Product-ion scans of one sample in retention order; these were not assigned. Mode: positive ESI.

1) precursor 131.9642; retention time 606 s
strong (>30%): 121.9658 86.0962
medium (5-30%): 131.9608

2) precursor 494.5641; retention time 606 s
strong (>30%): 494.5679
medium (5-30%): 158.9674 90.9725 257.1011 453.3341 190.0143 306.8145 225.8618 252.8832 203.1260 161.1327 222.9713
weak (<5%): 375.2353 290.9617 439.2792 454.3326 242.8342 303.1139 424.9265 436.3637 165.1624 283.1822 492.9023 492.5469

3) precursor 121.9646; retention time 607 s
strong (>30%): 121.9645
medium (5-30%): 105.9268
weak (<5%): 103.9468 92.9313

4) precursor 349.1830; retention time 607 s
strong (>30%): 349.1835
medium (5-30%): 347.3339 347.1802 203.0986 205.0509 212.0097 280.9845
weak (<5%): 101.0714 198.1468 285.1478 215.0815 303.2269 227.1991

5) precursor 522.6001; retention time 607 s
strong (>30%): 522.5959
medium (5-30%): 80.9466 298.3408 479.3375 520.5895 520.4819 480.3240 186.2253 520.5365 235.0877 266.2908 463.2711 329.0406 454.1695 177.1145 226.9461 391.9521 423.9649 159.1173 90.9777 233.1189 267.2768 434.3235 158.9640 249.9210 346.9960 506.4935
weak (<5%): 283.2874

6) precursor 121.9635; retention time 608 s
strong (>30%): 121.9648
weak (<5%): 94.0627 119.1591

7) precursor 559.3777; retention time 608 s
strong (>30%): 559.3809
medium (5-30%): 158.9642 515.3124 551.6888 518.9877 244.9341 177.1142 226.9634 533.0127 433.4310 556.5826 503.3310 183.0627 512.4940 87.0436 203.1304 299.1115 431.2740 162.9923 261.1715 314.2087 451.0018 513.3661 557.4359 226.9403 366.9054 497.1409 175.0380

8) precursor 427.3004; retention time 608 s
strong (>30%): 427.3036
medium (5-30%): 90.9776 365.1677 246.7962 357.2444 233.1049 425.2197 190.9074 226.9528 296.9064 243.8467
weak (<5%): 222.9756 283.1489 158.9586 368.9922 425.1659 381.2053 382.3295 424.4594

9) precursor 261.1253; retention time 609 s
strong (>30%): 123.9395 175.0590 206.0824 171.0792 90.9740 245.1619

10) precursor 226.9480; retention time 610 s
strong (>30%): 90.9768
medium (5-30%): 184.1980 125.0875 85.1027 158.9690 82.0673 211.1269
weak (<5%): 144.8190

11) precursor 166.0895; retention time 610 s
strong (>30%): 124.0857
medium (5-30%): 125.0748 149.0888 148.0841
weak (<5%): 147.9296 87.0529

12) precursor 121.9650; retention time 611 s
strong (>30%): 121.9664
medium (5-30%): 105.0665

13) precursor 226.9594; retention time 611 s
strong (>30%): 90.9763 158.9622
medium (5-30%): 184.2029 211.1256 111.1186 148.0932 119.9761 184.0190 185.2159

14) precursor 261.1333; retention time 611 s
strong (>30%): 128.0643 145.9914 191.0270 218.1398 222.9714

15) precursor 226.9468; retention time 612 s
strong (>30%): 90.9760
medium (5-30%): 158.9628
weak (<5%): 170.0972 167.0674 97.0974 184.2094 183.1089 171.1058 83.0842

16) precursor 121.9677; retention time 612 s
strong (>30%): 121.9651
medium (5-30%): 92.0489
weak (<5%): 118.9430

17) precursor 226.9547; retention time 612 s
strong (>30%): 90.9756
medium (5-30%): 158.9627 184.2057 184.0278
weak (<5%): 162.9059 80.9399 140.0821 147.0148

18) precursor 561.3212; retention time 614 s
strong (>30%): 561.3268 559.3851 559.5166
medium (5-30%): 282.2798 515.3206 90.9762 158.9658 559.5927 139.0753 221.0567 469.3002 284.3189 559.2261 186.9947 299.3094 329.0119 429.0350 445.1861 87.9742 540.4342 240.9905 522.0594 557.5613 310.3073
weak (<5%): 415.2821 471.2940 299.1445 182.0521

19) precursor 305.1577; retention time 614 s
strong (>30%): 305.1560
medium (5-30%): 91.0530 190.0205 212.2358 199.0993 150.9910 151.0161 155.9637
weak (<5%): 172.9885 268.3227 168.0362 101.0663 191.0093 171.0854 170.0309 213.2389

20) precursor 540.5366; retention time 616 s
strong (>30%): 540.5383
medium (5-30%): 282.2774 522.5261 523.5311 538.2731 256.2657 538.5218 268.2986 537.2612 537.5383 284.2885 281.2973 537.6105 537.3214 299.1432 302.3148 161.0176 283.2809 409.0706 313.2974 322.3388 215.1640 287.0263 304.0069 311.2957 537.7804 170.0298 205.0993

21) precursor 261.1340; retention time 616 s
strong (>30%): 261.1304
weak (<5%): 188.0754 126.0214 90.9757 193.0067 221.1544 220.1049

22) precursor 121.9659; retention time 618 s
strong (>30%): 121.9649
weak (<5%): 103.9578 90.9332

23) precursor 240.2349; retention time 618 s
strong (>30%): 240.2339 198.2218
medium (5-30%): 199.2359 112.1195 97.0956 170.1157

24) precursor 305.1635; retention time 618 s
strong (>30%): 168.0357 91.0528
medium (5-30%): 190.0209 303.1443 171.0301 302.3089 151.0136 104.0058 191.0201 303.2357 212.2407 303.3137

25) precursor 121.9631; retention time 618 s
strong (>30%): 121.9650
weak (<5%): 107.0609 94.0629 110.9424 105.0672

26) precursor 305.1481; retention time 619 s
strong (>30%): 190.0158 212.2379 118.9706 303.1042 191.0166 91.0581 214.2456 258.0080 87.9730
medium (5-30%): 147.0161 181.0961 303.1950 170.9866 303.1280 169.0025 301.9210 303.2564

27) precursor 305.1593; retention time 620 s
strong (>30%): 305.1574
medium (5-30%): 189.8700 212.2388 190.0202 113.0609 179.0572 151.0142 258.1363 155.9649 168.0356 245.1549
weak (<5%): 295.9075 104.0105 172.0026 303.1472 303.1676 303.1033

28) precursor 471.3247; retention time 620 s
strong (>30%): 471.3308
medium (5-30%): 147.0141 469.3639 81.0671 226.9518 387.1251 435.3780 468.4172 353.1425 189.0399 301.0192 468.4514 136.0815 87.9762 468.5566 205.2010 264.9871 469.3248 469.4208

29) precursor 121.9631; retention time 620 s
strong (>30%): 121.9666
weak (<5%): 82.0607 98.9443 105.0711 108.9419

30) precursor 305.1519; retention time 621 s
strong (>30%): 212.2409 104.0078 190.0219 168.0378 303.0966 91.0559 93.0294 127.0076 80.9447 113.0522 134.0936 163.1199
medium (5-30%): 237.1584 172.0843 303.1465 303.3068 92.0553 303.0239

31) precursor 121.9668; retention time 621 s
strong (>30%): 121.9656
weak (<5%): 80.0473 95.0607

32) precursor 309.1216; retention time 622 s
strong (>30%): 282.2121 125.1289 186.0882 83.0827 241.1114 289.1743 270.9825 292.1174 307.1553 251.0139

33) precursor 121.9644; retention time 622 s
strong (>30%): 121.9653
weak (<5%): 104.9606 98.9541

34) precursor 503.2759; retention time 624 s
strong (>30%): 503.2834
medium (5-30%): 501.3300 241.1058 437.1870 355.1138 270.9731 89.0611 411.2669 438.2076 501.4304 261.2345 386.8518 458.2921 501.1919
weak (<5%): 226.9494 369.2234 421.2199 437.1601 500.5279 368.9777 418.9891 441.2779 463.0018 200.1370 457.2635 459.2649 303.1939 457.2930

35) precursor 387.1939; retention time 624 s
strong (>30%): 385.2638 341.1975
medium (5-30%): 385.2196 283.1386 171.0181 385.0577 349.2219 157.0920 191.0048 248.9773 231.0972

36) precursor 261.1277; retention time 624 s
strong (>30%): 261.1295
medium (5-30%): 90.9762 175.0930 90.9937 149.0587 136.0872 181.0030
weak (<5%): 149.0771 174.0573

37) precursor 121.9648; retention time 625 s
strong (>30%): 121.9659
weak (<5%): 118.1231

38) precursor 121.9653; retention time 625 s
strong (>30%): 121.9646
medium (5-30%): 108.0589
weak (<5%): 120.0796

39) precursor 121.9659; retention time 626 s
strong (>30%): 121.9653
medium (5-30%): 95.0616
weak (<5%): 103.9515 110.9399

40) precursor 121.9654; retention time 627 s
strong (>30%): 121.9663
weak (<5%): 98.9501

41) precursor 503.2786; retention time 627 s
strong (>30%): 501.3329 457.2773 501.5141 501.3824 437.2071 265.2598 500.4297 434.9265 369.0226 458.2811 437.9710 500.5377 147.0803 459.1950 162.9998 436.9807 500.2785 296.0561 336.9911
medium (5-30%): 357.1872 435.1464 499.4986 319.1369 438.9478 226.9432 298.9759 448.2324

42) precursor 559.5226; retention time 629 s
strong (>30%): 559.5197
medium (5-30%): 515.3165 488.3380 556.4111 330.8535 486.4340 245.1539 356.2268 556.3773 557.3984 257.2258 170.0238 256.2632 222.9849 557.5676
weak (<5%): 169.0399 216.9299 319.0587 333.3279 122.0825 355.0675 360.3405 120.9881 346.8794 457.2564 510.9240 557.4564 462.0221

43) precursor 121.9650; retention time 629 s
strong (>30%): 121.9653
weak (<5%): 105.0739 105.8819

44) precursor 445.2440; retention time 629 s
strong (>30%): 445.2444 443.2981 443.3381
medium (5-30%): 442.4017 399.2437 284.1570 389.1193 443.7414 206.1151 322.2382 443.2154 286.9127 422.9914 400.2423 263.9587
weak (<5%): 174.9944

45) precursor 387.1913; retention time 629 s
strong (>30%): 385.2592 341.1958 385.2097
medium (5-30%): 385.3001 142.1115 329.9763 371.2532 89.0614 215.1381 216.9130 223.0934 371.2234 168.0430 372.2225 326.9837 342.2201 134.0907

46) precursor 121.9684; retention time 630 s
strong (>30%): 121.9655
medium (5-30%): 103.9582 82.0636
weak (<5%): 78.0329 80.9409 120.0788

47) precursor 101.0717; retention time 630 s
strong (>30%): 101.0690
medium (5-30%): 101.1095 101.0268
weak (<5%): 100.0767

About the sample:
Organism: Homo sapiens
MS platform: maXis impact HD
This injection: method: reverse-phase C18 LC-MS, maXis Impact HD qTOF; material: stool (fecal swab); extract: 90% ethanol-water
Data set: American Gut Phase 1 - Metabolomics
Keywords: human, stool, fecal, metabolome
